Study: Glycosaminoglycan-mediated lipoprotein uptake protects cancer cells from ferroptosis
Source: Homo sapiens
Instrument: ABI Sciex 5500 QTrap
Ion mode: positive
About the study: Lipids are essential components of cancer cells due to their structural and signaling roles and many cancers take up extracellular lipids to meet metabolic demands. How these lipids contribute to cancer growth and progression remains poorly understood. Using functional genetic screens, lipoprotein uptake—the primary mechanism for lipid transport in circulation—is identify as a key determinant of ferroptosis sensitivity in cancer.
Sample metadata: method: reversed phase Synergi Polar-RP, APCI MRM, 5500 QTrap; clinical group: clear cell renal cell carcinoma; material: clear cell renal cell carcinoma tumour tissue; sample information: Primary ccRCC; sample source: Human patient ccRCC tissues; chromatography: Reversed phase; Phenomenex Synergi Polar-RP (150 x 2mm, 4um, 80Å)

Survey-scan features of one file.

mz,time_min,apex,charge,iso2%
367.000,7.79,8.0e1,-,-
91.000,7.89,1.2e2,-,-
107.000,8.08,8.0e1,-,-
367.000,8.80,8.0e1,-,-
